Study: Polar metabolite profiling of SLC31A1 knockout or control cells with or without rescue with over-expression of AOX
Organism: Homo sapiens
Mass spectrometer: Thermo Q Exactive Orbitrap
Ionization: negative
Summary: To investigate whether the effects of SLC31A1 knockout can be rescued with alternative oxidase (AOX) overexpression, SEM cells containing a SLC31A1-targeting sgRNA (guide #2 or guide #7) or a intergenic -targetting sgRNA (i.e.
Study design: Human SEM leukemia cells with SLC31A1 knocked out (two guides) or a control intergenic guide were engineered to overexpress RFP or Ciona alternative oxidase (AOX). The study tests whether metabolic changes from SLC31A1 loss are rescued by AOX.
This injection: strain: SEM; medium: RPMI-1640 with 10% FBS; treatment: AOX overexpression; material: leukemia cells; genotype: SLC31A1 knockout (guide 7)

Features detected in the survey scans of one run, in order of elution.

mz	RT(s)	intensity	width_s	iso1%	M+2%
261.026	708	1.3e5	26	-	-
185.113	708	1.2e5	21	-	-
443.023	709	3.9e5	15	30	-
362.086	709	5.6e5	16	-	-
290.969	709	1.8e5	11	-	-
78.959	709	1.4e5	21	-	-
150.002	709	1.2e5	8	-	-
463.988	709	1.1e5	14	-	-
124.004	709	1.1e5	9	-	-
379.071	709	9.6e4	4	-	-
450.081	709	9.1e4	3	-	-
226.036	709	7.8e4	5	-	-
87.009	711	6.7e5	6	-	-
75.009	711	5.9e5	238	-	-
244.047	711	4.5e5	13	21	-
112.988	711	4.1e5	20	-	-
351.059	711	2.4e5	20	-	-
197.967	711	1.3e5	9	-	-
309.966	711	1.1e5	12	-	-
152.036	711	1.1e5	9	-	-
197.977	712	1.4e6	11	-	-
110.991	712	8.4e5	17	-	-
153.990	712	7.2e5	9	-	-
108.992	712	6.3e5	14	-	-
197.913	712	5.0e5	14	-	-
156.997	712	3.6e5	15	-	-
212.990	712	3.6e5	9	-	-
197.972	712	3.4e5	12	-	-
153.946	712	3.3e5	12	-	-
257.982	712	2.8e5	5	-	-
193.025	712	1.9e5	8	-	-
164.018	712	1.7e5	17	-	-
471.102	712	1.5e5	34	-	-
294.995	712	1.4e5	14	-	-
185.083	712	9.9e4	21	-	-
310.990	712	8.9e4	8	-	-
273.008	712	8.7e4	5	-	-
251.963	712	8.7e4	14	-	-
423.025	712	8.0e4	5	-	-
136.995	714	1.7e6	14	-	-
135.987	714	1.2e6	14	-	-
198.987	714	1.1e6	15	-	-
207.015	714	1.1e6	14	-	-
125.007	714	8.9e5	15	-	-
154.997	714	7.9e5	17	-	-
108.000	714	6.9e5	18	-	-
226.019	714	5.4e5	58	-	-
139.994	714	3.9e5	11	-	-
154.994	714	3.8e5	14	-	-
154.985	714	2.2e5	15	-	-
167.989	714	1.6e5	12	-	-
109.007	714	1.5e5	15	-	-
119.035	714	1.5e5	151	-	-
171.103	714	1.4e5	72	-	-
201.041	714	1.4e5	40	-	-
124.999	714	1.3e5	14	-	-
317.052	714	1.3e5	5	-	-
157.088	714	1.2e5	9	-	-
126.986	714	1.1e5	17	-	-
94.996	714	1.1e5	8	-	-
172.026	714	1.1e5	11	-	-
419.086	714	1.0e5	13	-	-
397.064	714	9.9e4	5	-	-
140.036	714	9.8e4	8	-	-
281.250	714	8.3e4	5	-	-
151.994	715	1.0e6	14	-	-
200.986	715	7.8e5	15	15	-
156.002	715	4.8e5	20	-	-
107.992	715	4.0e5	18	-	-
98.490	715	2.9e5	12	-	-
185.010	715	1.7e5	28	-	-
390.983	715	1.6e5	28	-	-
517.085	715	1.0e5	5	-	-
229.036	715	1.0e5	19	-	-
507.101	715	9.9e4	48	-	-
293.177	715	8.8e4	16	-	-
243.015	715	8.7e4	6	-	-
197.979	717	1.3e6	17	-	-
124.995	717	4.5e5	18	-	-
219.969	717	2.4e5	24	-	-
198.017	717	1.9e5	15	-	-
116.035	717	1.6e5	353	-	-
182.994	717	1.4e5	18	-	-
137.998	717	9.0e4	9	-	-
333.048	718	1.5e6	28	-	-
421.065	718	5.1e5	17	19	-
338.991	718	5.0e5	15	-	-
168.985	718	2.7e5	20	-	-
583.119	718	1.7e5	16	-	-
199.171	718	1.4e5	345	-	-
227.022	718	1.1e5	8	-	-
110.970	718	9.6e4	8	-	-
322.052	718	9.3e4	8	-	-
539.127	718	8.1e4	24	-	-
481.086	718	8.0e4	74	-	-
647.089	718	7.8e4	17	-	-
364.993	720	8.4e5	3	15	-
153.991	720	7.0e5	8	-	-
138.986	720	6.1e5	17	-	-
425.040	720	6.0e5	4	-	-
87.009	720	5.5e5	5	-	-
359.027	720	4.7e5	17	-	-
198.060	720	4.3e5	6	-	-
321.048	720	4.1e5	25	-	-
426.024	720	3.8e5	3	-	-
391.034	720	3.1e5	3	-	-
177.030	720	2.4e5	23	-	-
458.904	720	1.9e5	8	-	-
379.034	720	1.8e5	5	-	-
260.993	720	1.6e5	5	-	-
138.002	720	1.6e5	9	-	-
123.995	720	1.5e5	9	-	-
161.036	720	1.5e5	49	-	-
357.048	720	1.4e5	14	-	-
110.000	720	1.4e5	15	-	-
121.000	720	1.3e5	5	-	-
112.999	720	1.2e5	345	-	-
118.030	720	1.2e5	188	-	-
128.969	720	1.0e5	8	-	-
168.013	720	9.5e4	6	-	-
393.050	720	9.3e4	3	-	-
350.977	720	9.1e4	5	-	-
538.087	720	8.8e4	11	-	-
493.066	720	8.3e4	5	-	-
460.903	720	8.1e4	5	-	-
477.102	720	8.0e4	12	-	-
187.098	720	7.9e4	37	-	-
491.106	721	8.4e4	51	-	-
197.998	721	7.9e5	23	-	-
154.004	721	4.9e5	11	-	-
247.011	721	4.5e5	13	-	-
112.988	721	3.0e5	9	-	-
604.074	721	2.5e5	10	-	-
153.948	721	1.9e5	6	-	-
146.025	721	1.3e5	426	-	-
150.002	721	1.2e5	29	-	-
86.025	721	1.1e5	350	-	-
197.980	723	5.8e5	6	-	-
113.025	723	2.5e5	113	-	-
198.062	723	2.5e5	8	-	-
193.025	723	8.6e4	14	-	-
453.090	724	7.8e5	52	-	-
335.063	724	5.1e5	73	-	-
212.003	724	4.4e5	132	-	-
469.086	724	2.3e5	21	27	-
395.085	724	2.1e5	52	-	-
301.021	724	1.1e5	20	-	-
599.113	724	1.0e5	43	-	-
246.024	724	9.2e4	23	-	-
211.003	724	8.3e4	6	-	-
287.042	726	1.8e5	25	-	-
454.094	726	1.5e5	43	-	-
449.095	726	1.1e5	29	-	-
369.001	727	9.0e4	15	-	-
263.041	727	2.2e5	25	-	-
84.009	727	7.9e4	97	-	-
173.010	729	1.4e6	17	7	-
111.009	729	1.3e6	60	-	-
380.054	729	9.5e5	15	-	-
87.009	729	6.0e5	9	-	-
142.015	729	1.1e5	57	-	-
219.052	729	1.1e5	29	-	-
439.075	729	1.0e5	23	-	-
274.058	729	8.4e4	18	-	-
289.057	729	8.2e4	16	-	-
363.039	730	1.2e6	16	11	-
461.059	730	9.9e5	14	19	-
362.042	730	2.8e5	17	-	-
435.080	730	2.6e5	31	-	-
481.979	730	8.4e4	16	-	-
304.079	731	5.8e5	11	-	-
385.063	731	1.0e5	12	-	-
112.012	731	1.0e5	40	-	-
286.069	732	1.5e5	11	10	-
249.062	732	8.4e4	13	-	-
116.983	732	4.1e5	9	-	-
257.031	732	3.5e5	17	-	-
291.037	732	3.1e5	50	-	-
237.026	732	2.4e5	14	-	-
247.047	732	1.4e5	25	-	-
487.073	732	1.0e5	9	-	-
193.036	732	8.9e4	18	-	-
559.099	732	8.2e4	17	19	-
339.058	733	8.1e5	18	-	-
267.073	734	2.7e5	14	11	-
130.023	734	1.4e5	40	-	-
145.051	734	1.3e5	184	-	-
129.056	734	1.0e5	345	-	-
169.008	734	8.2e4	85	-	-
259.046	735	6.4e5	21	-	-
87.009	735	5.2e5	9	-	-
421.044	735	2.8e5	13	-	-
449.058	735	2.3e5	42	-	-
340.061	735	1.3e5	14	-	-
420.048	735	9.4e4	11	-	-
345.047	735	9.1e4	22	-	-
288.037	735	9.0e4	12	-	-
157.087	735	8.8e4	337	-	-
307.031	736	5.1e5	13	10	-
154.004	737	1.7e5	11	-	-
